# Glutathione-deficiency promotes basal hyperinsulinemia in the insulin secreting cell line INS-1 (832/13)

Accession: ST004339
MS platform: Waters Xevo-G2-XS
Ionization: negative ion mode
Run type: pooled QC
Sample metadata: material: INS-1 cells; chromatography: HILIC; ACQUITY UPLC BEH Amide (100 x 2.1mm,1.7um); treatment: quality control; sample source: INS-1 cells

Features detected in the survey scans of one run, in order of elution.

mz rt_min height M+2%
340.202 0.93 7.6e3 -
265.146 0.94 9.5e3 -
269.246 0.94 7.5e3 -
421.328 0.95 7.8e3 -
771.521 0.95 7.9e4 -
972.670 0.95 5.5e3 -
900.669 0.96 9.2e4 -
902.686 0.96 9.2e4 -
948.671 0.96 8.1e4 -
976.701 0.96 4.5e4 -
211.094 0.96 3.2e4 -
974.688 0.96 3.1e4 -
978.716 0.96 2.5e4 29
271.229 0.96 7.9e3 -
888.668 0.96 6.6e3 -
928.703 0.96 6.9e4 16
143.382 0.96 4.5e4 -
225.111 0.96 3.4e4 -
922.653 0.96 2.6e4 -
872.638 0.96 2.4e4 -
847.607 0.96 1.4e4 -
898.654 0.96 1.4e4 -
143.899 0.96 7.4e3 -
946.655 0.96 6.5e3 -
349.166 0.96 6.0e3 -
475.302 0.96 5.7e3 -
248.973 0.97 1.2e4 -
871.584 0.97 1.0e4 -
269.249 0.97 7.8e3 -
185.012 0.98 1.8e4 -
745.508 0.99 7.4e4 -
847.594 0.99 1.1e4 -
383.317 1.00 5.5e3 -
140.984 1.00 3.1e4 -
810.465 1.01 1.0e4 -
795.570 1.02 8.1e4 -
888.502 1.02 1.8e4 -
886.491 1.02 1.7e4 -
248.970 1.02 1.2e4 -
887.495 1.02 8.1e3 -
792.839 1.02 6.0e3 -
232.925 1.02 9.8e3 -
884.481 1.02 6.1e3 -
849.574 1.04 7.7e4 -
821.578 1.04 2.7e4 -
269.246 1.05 5.7e3 -
250.112 1.06 3.0e4 -
129.090 1.06 1.8e4 -
241.070 1.06 8.5e3 -
858.617 1.07 6.0e3 -
865.580 1.08 5.6e4 -
185.117 1.08 6.4e3 -
782.562 1.09 8.4e3 -
236.104 1.09 4.3e4 -
221.153 1.09 2.9e4 -
220.146 1.09 9.7e3 -
833.606 1.12 6.8e3 -
882.617 1.13 8.4e3 -
860.479 1.13 1.9e4 -
200.001 1.13 1.5e4 -
797.581 1.13 8.7e3 -
862.483 1.14 2.4e4 -
836.482 1.14 9.8e3 -
781.554 1.14 8.5e3 -
309.170 1.16 9.3e3 -
273.066 1.17 7.2e3 -
298.080 1.17 7.2e3 -
506.323 1.17 6.1e3 -
808.579 1.17 5.7e3 -
256.237 1.17 2.0e4 -
342.087 1.18 8.6e4 5
822.582 1.18 9.5e3 -
552.321 1.18 9.6e3 -
593.171 1.18 8.9e3 -
769.554 1.19 7.1e4 -
356.048 1.19 3.6e4 -
194.012 1.19 2.3e4 -
107.035 1.19 8.6e3 -
862.562 1.19 7.0e3 -
398.095 1.19 1.3e4 -
734.496 1.19 9.4e3 -
165.054 1.19 8.4e3 -
836.547 1.19 7.9e3 -
345.154 1.20 7.7e4 3
332.058 1.20 1.8e4 38
167.106 1.20 1.7e4 -
434.024 1.20 1.1e4 -
383.315 1.20 6.7e3 -
248.583 1.20 5.7e3 -
843.589 1.20 6.4e4 -
256.237 1.20 2.1e4 -
847.602 1.20 1.3e4 -
882.617 1.20 6.7e3 -
211.097 1.21 3.3e4 -
412.166 1.21 8.5e3 -
897.639 1.21 7.6e3 -
115.075 1.21 3.1e4 -
248.973 1.21 1.3e4 -
872.638 1.21 1.1e4 -
920.631 1.21 5.8e3 -
812.544 1.23 3.0e4 -
171.101 1.24 4.9e4 -
129.054 1.24 9.1e3 -
771.573 1.25 9.4e4 -
558.300 1.25 1.0e4 -
813.548 1.26 1.3e4 -
822.575 1.26 9.3e3 -
338.196 1.27 7.7e3 -
557.297 1.27 3.9e4 -
248.970 1.28 1.3e4 -
241.070 1.29 5.4e3 -
256.233 1.29 2.0e4 -
727.514 1.30 5.5e3 -
139.005 1.30 1.5e4 -
232.922 1.31 9.0e3 -
529.266 1.32 8.1e3 -
871.621 1.32 7.3e3 -
764.806 1.32 1.1e4 -
547.318 1.32 6.2e3 -
313.165 1.33 5.8e3 -
523.318 1.34 1.2e4 17
782.564 1.34 6.7e3 -
222.079 1.35 1.0e4 -
369.300 1.35 9.4e3 -
816.865 1.36 5.6e3 -
822.558 1.37 9.3e3 -
848.563 1.37 6.3e3 -
503.350 1.37 2.0e4 11
248.970 1.38 1.3e4 -
501.334 1.39 2.3e4 -
758.567 1.39 1.1e4 -
797.539 1.40 9.7e3 -
256.233 1.41 2.0e4 -
315.253 1.41 1.1e4 -
822.568 1.41 9.3e3 -
898.580 1.41 5.8e3 -
79.956 1.42 7.5e3 -
781.556 1.42 5.4e3 -
742.815 1.42 1.2e4 -
744.831 1.42 7.3e3 -
353.049 1.43 2.1e4 7
138.055 1.44 4.0e4 -
108.044 1.44 6.8e3 -
136.039 1.46 6.6e3 -
248.973 1.46 1.3e4 -
232.925 1.46 1.0e4 -
248.579 1.47 7.5e3 -
475.320 1.47 5.0e4 8
473.304 1.47 7.5e3 -
847.600 1.48 8.2e3 -
790.839 1.50 2.7e4 -
248.970 1.50 1.2e4 -
822.575 1.51 8.2e3 -
719.531 1.51 7.6e3 -
776.824 1.53 9.1e3 -
823.564 1.55 2.2e4 -
848.548 1.55 6.1e3 -
876.585 1.56 7.0e3 -
136.006 1.56 6.7e3 -
232.925 1.56 2.0e4 -
762.792 1.56 9.0e3 -
872.566 1.57 8.3e3 -
265.149 1.57 8.2e3 -
896.605 1.58 6.9e3 -
337.232 1.58 6.1e3 -
165.056 1.58 2.2e4 -
669.449 1.59 6.8e3 -
716.792 1.59 2.4e4 -
893.617 1.60 6.0e3 -
157.086 1.60 2.2e4 -
357.047 1.60 6.5e3 -
342.087 1.61 4.9e4 6
734.487 1.61 1.4e4 -
107.035 1.61 6.7e3 -
341.083 1.61 5.7e3 -
356.048 1.61 4.0e4 8
256.237 1.61 2.6e4 -
332.058 1.61 2.3e4 38
719.489 1.61 1.8e4 -
434.025 1.61 1.4e4 14
398.095 1.61 1.3e4 16
268.192 1.61 9.4e3 -
355.284 1.61 9.0e3 -
552.320 1.61 8.1e3 -
265.146 1.62 8.6e3 -
333.206 1.63 1.6e4 -
297.151 1.63 1.1e4 -
187.132 1.63 8.0e3 -
183.102 1.63 7.0e3 -
698.484 1.64 1.2e4 -
292.060 1.64 7.1e3 -
181.024 1.64 6.2e3 -
256.962 1.65 1.2e4 -
660.465 1.65 5.5e3 -
337.235 1.66 6.3e3 -
232.922 1.66 3.1e4 12
167.106 1.66 1.2e4 -
674.480 1.67 7.3e3 -
363.249 1.67 5.9e3 -
211.096 1.67 2.4e4 -
645.449 1.67 1.7e4 -
643.433 1.67 8.0e3 -
702.507 1.68 2.9e4 -
341.269 1.68 2.5e4 -
264.157 1.68 8.1e3 -
235.118 1.69 4.4e4 -
719.531 1.69 7.9e3 -
646.452 1.69 6.8e3 -
727.452 1.70 5.6e3 -
872.561 1.71 1.1e4 -
207.124 1.72 1.1e4 -
704.520 1.72 5.5e3 -
235.121 1.73 5.2e4 -
236.120 1.73 6.6e3 -
690.505 1.74 5.0e4 -
122.071 1.74 1.0e4 -
247.119 1.75 1.4e4 -
691.509 1.75 1.5e4 -
236.123 1.75 6.4e3 -
212.223 1.76 2.8e4 -
301.107 1.77 1.1e4 37
799.541 1.78 5.9e3 -
872.566 1.79 8.9e3 -
825.553 1.79 9.0e3 -
256.962 1.80 8.4e3 -
212.339 1.80 7.5e3 -
121.028 1.81 5.0e4 -
248.973 1.81 1.4e4 -
660.461 1.81 7.5e3 -
782.544 1.82 6.4e3 -
203.030 1.82 9.3e3 -
663.478 1.83 6.8e3 -
808.573 1.83 5.8e3 -
895.622 1.83 6.6e3 -
900.594 1.85 5.5e3 -
159.101 1.85 6.0e3 -
781.550 1.85 6.0e3 -
662.474 1.86 1.8e4 -
848.544 1.87 7.0e3 -
214.071 1.88 2.3e4 -
232.925 1.88 2.1e4 -
213.077 1.89 6.3e4 -
211.096 1.89 1.4e4 -
167.106 1.89 7.1e3 -
256.237 1.89 1.5e4 -
782.559 1.90 7.6e3 -
848.553 1.90 6.7e3 -
781.556 1.90 6.1e3 -
822.572 1.91 8.8e3 -
782.551 1.91 7.5e3 -
243.179 1.94 8.5e3 -
871.615 1.94 6.3e3 -
848.544 1.95 6.4e3 -
900.588 1.95 6.0e3 -
337.235 1.96 6.1e3 -
822.579 1.97 8.8e3 -
822.574 1.99 8.6e3 -
243.176 1.99 7.8e3 -
555.272 1.99 7.8e4 -
248.973 1.99 1.5e4 -
256.958 2.00 1.2e4 -
535.301 2.00 7.1e3 -
848.550 2.00 6.1e3 -
759.572 2.00 6.1e3 -
498.288 2.01 4.1e4 10
755.486 2.01 5.7e3 -
557.285 2.01 1.4e4 -
297.152 2.01 1.1e4 -
729.525 2.01 7.0e3 -
531.272 2.02 3.3e4 -
556.274 2.02 2.0e4 -
533.286 2.02 1.9e4 -
231.976 2.02 6.1e3 -
165.072 2.03 8.7e3 -
203.028 2.03 9.4e3 -
799.557 2.05 1.7e4 -
823.564 2.05 1.7e4 -
875.591 2.05 6.0e3 -
511.300 2.06 2.7e4 -
532.275 2.06 8.2e3 -
781.549 2.06 6.1e3 -
228.159 2.07 1.4e4 -
737.506 2.07 6.7e3 -
173.117 2.09 5.8e3 -
236.989 2.09 9.2e3 -
391.284 2.10 2.1e4 -
508.274 2.11 1.3e4 -
872.600 2.11 1.3e4 -
265.149 2.11 6.5e3 -
383.310 2.11 6.3e3 -
236.993 2.11 9.6e3 -
158.059 2.12 9.2e3 -
242.174 2.12 7.8e4 -
227.090 2.13 2.4e4 -
256.962 2.13 1.1e4 -
505.256 2.13 1.1e4 -
833.603 2.13 8.4e3 -
507.272 2.13 6.3e4 -
495.271 2.13 6.6e3 -
204.050 2.15 5.8e3 -
265.146 2.15 6.5e3 -
484.274 2.16 1.4e4 -
231.976 2.16 6.5e3 -
912.579 2.16 5.6e3 -
928.608 2.16 1.4e4 -
799.546 2.16 5.6e3 -
902.592 2.17 1.7e4 -
930.621 2.17 1.2e4 -
900.577 2.17 9.4e3 -
782.565 2.17 9.0e3 -
926.597 2.17 8.3e3 -
898.582 2.17 7.3e3 -
483.270 2.18 6.2e4 -
481.255 2.18 5.4e4 -
916.606 2.18 8.3e3 -
836.579 2.18 8.1e3 -
904.606 2.18 2.1e4 -
848.587 2.18 1.6e4 -
369.299 2.18 7.7e3 -
914.592 2.18 6.8e3 -
479.238 2.18 6.1e3 -
906.621 2.19 2.2e4 -
555.269 2.19 1.1e4 -
920.631 2.19 2.4e4 42
918.620 2.19 2.4e4 -
834.582 2.19 9.7e3 -
908.632 2.19 8.7e3 -
811.565 2.19 7.1e3 -
952.619 2.19 6.0e3 100
876.577 2.20 8.3e4 -
810.572 2.20 1.5e4 -
880.603 2.20 7.4e4 29
874.568 2.20 1.5e4 -
888.575 2.20 1.4e4 -
555.275 2.20 9.2e3 -
873.589 2.20 8.8e3 -
821.585 2.21 4.3e4 -
872.607 2.21 1.5e4 -
948.595 2.21 7.4e3 -
934.582 2.21 5.8e3 -
759.518 2.21 5.4e3 -
808.583 2.21 2.9e4 -
807.573 2.21 2.0e4 -
849.574 2.21 1.8e4 -
792.839 2.21 1.5e4 -
866.894 2.21 9.8e3 -
950.608 2.21 7.1e3 -
748.804 2.22 2.4e4 -
735.500 2.22 9.9e3 -
462.296 2.22 7.1e3 -
760.515 2.22 1.9e4 -
719.467 2.22 1.7e4 -
862.563 2.22 1.7e4 -
848.553 2.22 1.6e4 -
746.788 2.22 1.1e4 -
946.587 2.22 5.4e3 -
734.509 2.23 1.4e4 -
236.989 2.23 7.0e3 -
733.493 2.23 5.4e3 -
871.616 2.23 2.5e4 -
857.608 2.23 1.7e4 -
922.586 2.23 1.0e4 -
303.233 2.23 9.0e3 -
902.596 2.23 8.3e3 -
721.485 2.24 8.7e4 -
780.555 2.24 6.9e4 30
824.548 2.24 6.5e4 -
840.869 2.24 3.3e4 -
722.782 2.24 2.6e4 -
823.567 2.24 2.2e4 -
737.512 2.24 1.3e4 -
826.849 2.24 9.4e3 -
709.486 2.24 7.0e3 -
766.818 2.24 5.9e4 -
720.494 2.24 5.6e4 -
752.541 2.24 4.1e4 -
695.465 2.24 3.7e4 -
200.129 2.24 1.9e4 -
822.577 2.24 1.7e4 -
798.596 2.24 1.3e4 -
836.547 2.24 1.2e4 -
767.045 2.24 1.2e4 -
147.064 2.24 1.1e4 -
170.081 2.24 6.8e3 -
436.280 2.24 6.8e3 -
858.617 2.25 1.4e4 -
313.237 2.25 8.8e3 -
556.301 2.25 7.8e3 -
788.809 2.25 1.4e4 -
873.625 2.25 8.9e3 -
725.516 2.26 5.6e4 -
812.542 2.26 4.5e4 -
784.584 2.26 2.9e4 -
770.854 2.26 8.9e3 -
844.904 2.26 8.9e3 -
926.610 2.26 8.2e3 -
694.461 2.26 5.5e3 -
786.510 2.26 7.0e4 -
726.521 2.26 4.6e4 -
754.537 2.26 3.0e4 -
